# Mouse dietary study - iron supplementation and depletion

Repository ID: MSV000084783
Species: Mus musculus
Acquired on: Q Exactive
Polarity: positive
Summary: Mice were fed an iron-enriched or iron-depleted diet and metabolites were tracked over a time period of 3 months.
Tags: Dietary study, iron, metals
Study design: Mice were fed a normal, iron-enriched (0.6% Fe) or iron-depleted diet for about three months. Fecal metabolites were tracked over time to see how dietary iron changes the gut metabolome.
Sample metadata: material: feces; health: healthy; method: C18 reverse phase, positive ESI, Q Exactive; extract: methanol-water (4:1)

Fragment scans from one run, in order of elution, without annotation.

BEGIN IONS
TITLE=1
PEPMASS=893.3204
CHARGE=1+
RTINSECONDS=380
101.036 5
121.065 28
137.061 5
165.055 46
205.048 100
218.055 7
232.072 8
249.074 11
308.309 4
445.144 12
459.163 16
815.321 5
893.320 84
END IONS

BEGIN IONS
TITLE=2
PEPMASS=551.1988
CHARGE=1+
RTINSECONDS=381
105.034 9
121.065 37
151.039 4
165.055 100
179.032 10
289.069 7
477.155 10
END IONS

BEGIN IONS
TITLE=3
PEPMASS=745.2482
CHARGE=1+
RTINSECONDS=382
121.029 3
137.060 5
160.014 3
167.070 11
175.037 52
181.050 7
191.070 5
200.954 2
202.061 2
205.047 21
327.124 2
349.107 6
410.133 5
429.154 4
548.166 5
565.213 2
607.216 12
745.247 100
END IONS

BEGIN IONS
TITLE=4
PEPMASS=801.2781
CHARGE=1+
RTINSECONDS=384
83.080 5
121.029 12
167.070 25
168.074 9
175.037 60
181.051 9
205.048 15
226.826 5
385.128 9
399.144 23
400.149 11
421.126 8
502.927 6
690.542 6
801.273 100
END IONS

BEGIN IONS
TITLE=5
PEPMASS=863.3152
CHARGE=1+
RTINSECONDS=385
175.038 10
205.047 100
218.057 10
232.072 6
249.075 4
415.137 17
429.152 14
439.140 8
453.155 5
863.311 86
END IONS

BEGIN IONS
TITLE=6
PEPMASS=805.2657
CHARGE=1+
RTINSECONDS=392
94.907 6
95.023 5
167.071 17
181.050 8
191.071 12
205.048 57
227.067 9
232.071 10
388.866 6
417.156 7
440.146 7
515.719 7
525.595 6
565.507 6
650.890 7
667.231 25
805.269 100
END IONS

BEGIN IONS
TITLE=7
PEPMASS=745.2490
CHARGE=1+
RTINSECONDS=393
121.029 6
131.050 7
133.028 10
137.060 19
151.039 7
161.060 8
165.055 9
167.071 34
175.037 28
181.050 22
191.071 18
200.953 6
203.070 7
205.047 30
327.122 7
329.103 6
339.122 9
349.109 7
410.135 7
565.204 14
607.218 40
745.249 100
END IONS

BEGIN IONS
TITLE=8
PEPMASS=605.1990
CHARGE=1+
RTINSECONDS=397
201.052 2
371.111 2
393.095 5
395.107 5
408.118 38
409.122 4
410.133 36
605.199 100
END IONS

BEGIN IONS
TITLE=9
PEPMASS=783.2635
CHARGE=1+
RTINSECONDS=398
80.985 5
124.948 6
294.087 12
309.356 9
325.105 59
349.101 6
408.120 24
481.147 21
489.211 6
508.221 7
783.263 100
END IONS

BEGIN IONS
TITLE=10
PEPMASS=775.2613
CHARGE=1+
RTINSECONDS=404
98.935 3
137.060 3
151.040 3
161.060 4
167.071 7
167.819 4
175.037 22
181.050 6
191.070 9
204.040 4
205.047 84
223.054 3
231.065 4
232.071 31
236.103 5
245.079 9
401.349 4
415.133 3
429.152 64
637.202 6
775.258 100
END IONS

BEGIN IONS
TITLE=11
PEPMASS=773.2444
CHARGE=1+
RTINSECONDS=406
167.070 40
173.060 10
175.037 10
181.050 14
205.047 15
235.097 5
256.071 5
385.129 7
401.121 8
605.197 11
613.226 8
635.211 100
773.241 21
END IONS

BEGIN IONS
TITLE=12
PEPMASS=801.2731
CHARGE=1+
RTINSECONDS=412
172.083 6
202.060 32
205.048 7
309.325 8
425.119 15
613.572 6
641.115 7
801.274 100
END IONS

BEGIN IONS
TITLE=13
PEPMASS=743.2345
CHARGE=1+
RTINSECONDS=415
137.060 6
153.055 16
205.047 100
323.091 21
355.118 16
429.154 8
743.231 90
END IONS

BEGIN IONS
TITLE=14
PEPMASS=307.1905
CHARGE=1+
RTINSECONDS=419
93.071 11
99.081 12
105.071 13
121.065 11
121.101 14
123.081 16
145.101 17
151.076 14
151.113 13
163.112 12
173.097 13
177.128 23
199.148 13
201.164 46
209.117 16
229.159 13
243.175 40
247.170 14
261.185 14
271.170 18
289.180 40
307.189 100
END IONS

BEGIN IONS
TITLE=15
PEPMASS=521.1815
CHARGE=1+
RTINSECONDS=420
89.060 5
121.029 10
229.085 4
309.074 20
324.097 100
368.125 4
383.149 20
521.179 79
END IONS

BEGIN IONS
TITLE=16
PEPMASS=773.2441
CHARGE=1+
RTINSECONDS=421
175.037 21
204.040 5
205.047 97
232.072 11
245.078 8
429.152 48
773.243 100
END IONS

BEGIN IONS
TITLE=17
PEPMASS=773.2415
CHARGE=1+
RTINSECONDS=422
175.037 17
204.040 4
205.048 100
232.071 12
245.079 8
415.138 4
429.153 43
773.243 99
END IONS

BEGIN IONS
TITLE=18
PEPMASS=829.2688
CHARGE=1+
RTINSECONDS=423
111.980 4
161.148 5
167.071 6
173.021 12
176.044 5
189.053 6
204.040 9
205.048 20
259.058 6
376.284 4
421.126 9
425.123 9
438.130 13
440.144 9
633.193 10
634.201 40
647.950 5
829.269 100
END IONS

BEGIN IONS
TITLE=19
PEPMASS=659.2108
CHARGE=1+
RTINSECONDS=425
175.037 2
243.063 9
255.063 3
257.080 3
329.173 10
353.173 12
378.107 3
393.095 4
395.876 2
408.117 10
602.642 2
629.198 3
659.210 100
END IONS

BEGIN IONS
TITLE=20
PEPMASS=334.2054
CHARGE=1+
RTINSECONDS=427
95.086 4
155.085 9
204.111 6
205.113 6
206.116 6
209.133 5
211.148 9
242.199 4
252.183 11
253.159 60
255.169 4
270.194 29
280.236 7
288.204 12
298.189 5
299.164 100
316.199 37
334.209 88
END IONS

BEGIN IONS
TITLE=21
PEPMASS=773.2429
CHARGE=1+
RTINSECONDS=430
102.059 4
175.037 15
204.040 6
205.047 88
232.072 10
245.079 8
429.153 40
773.243 100
END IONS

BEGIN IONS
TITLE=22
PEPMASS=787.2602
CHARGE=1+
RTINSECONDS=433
167.071 9
191.072 4
205.049 4
205.123 2
232.071 14
369.096 5
382.147 2
407.253 2
425.123 6
439.138 7
440.144 23
584.522 2
678.213 2
787.258 100
END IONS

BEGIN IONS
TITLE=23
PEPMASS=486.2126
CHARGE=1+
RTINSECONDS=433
151.076 18
175.076 7
221.081 12
290.096 9
291.101 9
303.102 10
307.099 7
309.114 8
309.336 7
319.097 14
322.121 34
324.135 8
334.121 24
340.133 8
352.131 100
361.108 7
386.119 7
393.133 14
405.134 50
411.143 19
423.154 7
441.157 8
END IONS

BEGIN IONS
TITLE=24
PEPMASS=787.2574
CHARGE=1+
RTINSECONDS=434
83.899 2
84.905 1
105.113 2
167.071 5
176.045 2
181.050 3
191.071 5
205.048 4
232.071 10
233.080 2
347.183 3
355.162 2
369.097 3
425.123 5
439.138 5
440.145 25
485.923 2
504.444 2
787.258 100
END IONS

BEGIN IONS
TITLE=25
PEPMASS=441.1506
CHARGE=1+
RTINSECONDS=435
90.977 9
151.076 29
175.075 9
177.055 11
203.071 10
215.071 12
217.081 48
273.107 16
291.102 17
303.101 13
307.097 19
309.114 11
319.097 21
321.111 13
322.119 34
324.135 9
334.122 23
337.108 16
352.131 100
373.197 82
395.181 19
405.137 23
END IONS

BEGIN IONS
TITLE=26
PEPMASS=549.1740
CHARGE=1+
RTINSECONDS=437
105.070 19
121.029 5
133.065 26
161.060 100
184.050 6
191.070 11
193.086 35
215.068 22
411.142 16
549.170 4
END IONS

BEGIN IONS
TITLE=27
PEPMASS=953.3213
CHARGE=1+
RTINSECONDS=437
193.049 5
205.047 100
218.055 9
229.892 5
232.070 7
305.726 5
401.936 6
415.137 7
429.154 13
543.163 11
635.674 7
953.319 40
END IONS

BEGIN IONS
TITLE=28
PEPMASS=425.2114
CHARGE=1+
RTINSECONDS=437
90.977 13
93.070 2
101.896 1
137.060 2
220.934 12
221.778 1
288.060 1
288.921 7
294.245 1
324.133 3
335.788 2
357.203 2
379.185 3
425.212 100
END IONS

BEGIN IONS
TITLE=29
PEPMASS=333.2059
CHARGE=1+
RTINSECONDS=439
95.086 18
107.086 13
109.102 17
121.102 60
123.117 13
133.101 13
135.117 20
137.060 28
145.101 44
147.117 14
159.117 26
163.112 15
167.071 38
241.196 31
243.210 29
259.206 12
269.190 60
287.201 41
289.217 21
305.212 12
315.196 27
333.204 100
END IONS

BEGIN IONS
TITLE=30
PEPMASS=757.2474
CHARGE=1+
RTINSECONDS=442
95.053 2
150.074 2
175.076 3
187.076 3
205.047 4
209.058 8
210.066 5
225.053 2
225.198 3
232.072 4
309.352 5
309.383 5
339.121 3
347.091 3
363.084 15
395.113 4
410.136 10
588.790 3
663.218 3
676.191 3
757.248 100
END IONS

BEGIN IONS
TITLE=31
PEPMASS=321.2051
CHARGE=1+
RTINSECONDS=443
83.086 16
107.086 7
135.081 20
147.117 7
159.117 4
171.117 8
173.132 5
175.112 5
177.128 4
189.128 27
197.133 12
201.128 5
215.144 4
229.195 7
233.117 7
239.179 15
257.190 78
275.200 8
285.184 6
303.196 21
309.346 4
321.204 100
END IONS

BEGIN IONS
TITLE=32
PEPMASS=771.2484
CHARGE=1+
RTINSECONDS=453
158.964 4
193.153 5
252.199 4
299.994 4
352.818 4
378.165 4
385.127 5
475.100 5
507.125 11
528.814 5
539.153 5
577.165 17
609.195 83
746.190 5
771.247 100
END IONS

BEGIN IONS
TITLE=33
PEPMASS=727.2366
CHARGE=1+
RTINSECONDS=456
86.097 3
121.029 2
137.060 3
157.067 4
161.060 4
189.091 3
195.043 7
205.048 6
210.066 9
211.074 8
211.973 3
317.082 7
333.073 15
337.108 3
338.111 3
432.156 3
530.154 10
531.169 3
578.116 3
589.205 5
727.236 100
END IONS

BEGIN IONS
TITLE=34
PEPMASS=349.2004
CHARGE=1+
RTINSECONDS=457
107.086 2
131.085 3
133.102 2
135.081 2
145.101 3
159.117 4
163.076 6
175.112 3
183.117 2
187.148 12
197.133 2
215.143 4
225.128 3
233.153 5
239.180 3
257.152 3
267.174 10
285.185 55
303.196 11
313.180 6
331.189 9
349.199 100
END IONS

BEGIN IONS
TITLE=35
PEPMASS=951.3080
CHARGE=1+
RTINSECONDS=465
205.048 100
218.056 9
232.071 6
232.276 4
235.032 4
415.135 13
429.149 18
599.819 4
789.135 4
951.302 33
END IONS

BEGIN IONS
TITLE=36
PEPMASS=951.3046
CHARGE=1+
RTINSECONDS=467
205.047 100
218.056 6
232.072 5
415.135 7
429.155 11
951.305 38
END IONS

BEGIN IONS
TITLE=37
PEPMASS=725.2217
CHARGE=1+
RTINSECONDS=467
167.071 1
265.086 1
291.102 1
305.082 1
309.113 1
309.386 1
319.098 1
337.107 15
359.091 1
360.096 3
361.107 2
367.119 3
369.134 10
375.085 3
377.101 1
390.110 4
391.115 5
499.140 1
528.138 6
541.151 1
587.190 4
725.221 100
END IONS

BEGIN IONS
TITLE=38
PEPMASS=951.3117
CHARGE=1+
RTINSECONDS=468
175.037 4
205.047 100
218.055 10
415.137 13
429.153 18
951.304 38
END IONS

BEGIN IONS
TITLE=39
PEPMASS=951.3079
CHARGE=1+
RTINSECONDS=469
161.062 5
169.931 5
175.037 6
205.048 100
218.055 7
232.072 5
308.775 5
415.134 14
429.152 10
541.149 9
617.891 5
951.309 31
END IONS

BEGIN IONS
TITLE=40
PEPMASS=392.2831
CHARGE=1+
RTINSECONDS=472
96.045 6
149.024 23
150.027 10
211.148 10
213.008 6
251.180 19
269.190 96
311.201 90
329.212 100
374.272 7
392.284 5
END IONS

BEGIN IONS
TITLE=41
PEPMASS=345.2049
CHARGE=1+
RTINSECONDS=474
79.896 1
89.059 1
95.087 2
121.029 12
131.050 3
133.065 1
159.022 1
181.050 2
191.071 5
207.065 1
253.088 2
267.103 2
285.113 2
295.098 3
309.296 2
313.107 18
327.157 2
345.205 100
END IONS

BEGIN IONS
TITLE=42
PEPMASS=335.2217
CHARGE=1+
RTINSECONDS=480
95.086 12
107.086 18
109.102 21
119.086 17
121.102 35
123.117 20
125.097 15
135.081 14
145.101 61
147.117 47
159.117 13
161.133 11
163.112 83
167.107 13
181.122 41
243.211 31
253.195 54
271.206 100
289.216 47
299.201 38
317.211 52
335.220 58
END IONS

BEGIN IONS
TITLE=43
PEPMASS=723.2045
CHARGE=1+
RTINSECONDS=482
135.910 4
201.053 5
302.027 4
360.097 10
361.103 5
371.112 5
372.097 4
375.085 9
390.107 14
391.114 13
499.129 5
522.428 4
528.141 35
529.145 11
723.204 100
END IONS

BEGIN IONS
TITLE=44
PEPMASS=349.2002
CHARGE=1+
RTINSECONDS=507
83.086 4
95.087 4
107.086 5
121.102 5
159.117 7
163.076 12
167.107 7
171.117 24
173.133 9
189.113 5
197.134 7
217.123 9
239.180 8
257.190 91
271.206 8
285.186 29
303.196 10
321.146 5
331.190 21
349.199 100
END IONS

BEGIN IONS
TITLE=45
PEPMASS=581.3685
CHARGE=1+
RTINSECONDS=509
109.102 1
160.023 1
195.101 1
251.127 2
353.229 14
367.879 1
409.258 11
581.369 100
END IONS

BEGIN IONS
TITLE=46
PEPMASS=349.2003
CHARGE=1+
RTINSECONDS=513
135.118 4
159.117 6
171.117 17
173.133 4
215.144 4
217.123 6
239.181 7
245.071 7
257.190 82
263.081 4
275.127 4
285.185 18
303.196 9
331.192 20
349.199 100
END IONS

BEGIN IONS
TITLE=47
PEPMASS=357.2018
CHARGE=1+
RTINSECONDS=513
90.977 20
217.081 10
220.935 17
229.081 1
231.097 2
288.922 7
339.191 1
357.203 100
END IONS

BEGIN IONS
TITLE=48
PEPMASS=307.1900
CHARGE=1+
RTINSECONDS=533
79.055 9
81.071 6
95.050 4
95.086 7
99.081 16
105.070 6
107.049 7
109.101 4
121.065 12
123.081 5
131.087 5
133.066 5
145.101 5
149.060 5
153.091 5
167.107 11
173.097 7
177.091 4
191.107 5
271.170 6
289.180 27
307.188 100
END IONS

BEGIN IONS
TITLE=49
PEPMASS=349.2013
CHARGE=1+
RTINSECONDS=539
159.117 8
171.117 23
173.133 7
215.144 9
217.123 10
239.180 8
257.190 100
285.185 33
303.196 6
331.191 34
349.198 62
END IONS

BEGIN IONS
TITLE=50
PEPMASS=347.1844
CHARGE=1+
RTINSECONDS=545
91.920 1
94.984 1
106.852 1
175.110 2
177.056 2
195.100 26
210.926 1
283.172 1
301.176 2
329.173 2
329.210 1
347.183 100
END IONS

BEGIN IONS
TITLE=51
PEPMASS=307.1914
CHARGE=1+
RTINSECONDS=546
79.055 13
81.071 8
93.070 9
95.086 28
99.081 15
105.071 36
107.086 9
109.101 9
123.081 100
133.065 14
151.076 52
163.076 8
163.111 6
165.091 71
173.096 11
177.128 6
191.106 17
193.086 8
205.123 13
271.171 23
289.180 71
307.189 75
END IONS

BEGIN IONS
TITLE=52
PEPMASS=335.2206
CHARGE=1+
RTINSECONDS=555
81.071 12
89.060 27
93.071 8
95.086 7
105.070 7
109.102 12
119.086 9
121.102 6
131.086 7
133.102 5
145.102 10
159.117 17
199.149 7
201.164 67
213.164 15
247.169 6
253.195 9
259.170 8
271.206 19
299.200 6
317.212 8
335.220 100
END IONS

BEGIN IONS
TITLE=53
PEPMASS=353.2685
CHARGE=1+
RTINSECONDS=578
79.055 15
80.948 10
81.071 44
83.086 20
91.055 10
93.071 25
95.086 47
97.102 16
107.086 24
109.102 30
121.102 27
123.117 12
135.117 26
153.128 27
169.159 14
183.138 38
243.211 10
251.237 18
261.220 23
279.232 32
312.202 17
353.267 100
END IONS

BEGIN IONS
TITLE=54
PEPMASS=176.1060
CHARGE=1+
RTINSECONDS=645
82.053 7
93.045 4
94.053 14
108.069 4
134.072 44
135.079 100
176.106 42
END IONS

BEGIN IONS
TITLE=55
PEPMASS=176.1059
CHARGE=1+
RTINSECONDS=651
82.053 7
93.045 4
94.053 14
108.069 4
134.072 44
135.079 100
176.106 42
END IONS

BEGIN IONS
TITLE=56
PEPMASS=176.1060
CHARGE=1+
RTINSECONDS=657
82.053 7
94.053 13
108.069 4
134.072 42
135.079 100
176.106 44
END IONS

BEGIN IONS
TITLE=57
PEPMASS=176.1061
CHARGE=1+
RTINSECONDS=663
82.053 8
93.045 4
94.053 13
95.061 4
108.069 5
134.072 43
135.079 100
176.106 43
END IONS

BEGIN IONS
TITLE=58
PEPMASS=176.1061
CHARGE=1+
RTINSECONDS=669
82.053 7
93.045 4
94.053 14
108.069 4
134.072 45
135.079 100
176.106 42
END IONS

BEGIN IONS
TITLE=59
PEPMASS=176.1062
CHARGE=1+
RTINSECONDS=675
82.053 6
93.045 4
94.053 15
108.069 5
134.072 47
135.079 100
176.106 41
END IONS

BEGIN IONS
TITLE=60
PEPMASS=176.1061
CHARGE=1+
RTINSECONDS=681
82.053 6
93.045 4
94.053 15
108.069 5
134.072 46
135.079 100
176.106 42
END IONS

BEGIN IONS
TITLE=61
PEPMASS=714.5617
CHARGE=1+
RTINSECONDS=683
94.066 4
109.102 4
121.102 5
250.254 7
262.253 100
280.264 7
516.478 16
518.495 4
534.489 10
END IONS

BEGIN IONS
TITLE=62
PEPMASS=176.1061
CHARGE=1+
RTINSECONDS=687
82.053 6
93.045 4
94.053 15
108.069 5
134.072 46
135.079 100
176.106 39
END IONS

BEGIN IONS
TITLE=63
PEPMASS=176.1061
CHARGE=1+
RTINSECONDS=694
82.053 6
93.045 4
94.053 14
108.069 4
134.072 44
135.079 100
176.106 41
END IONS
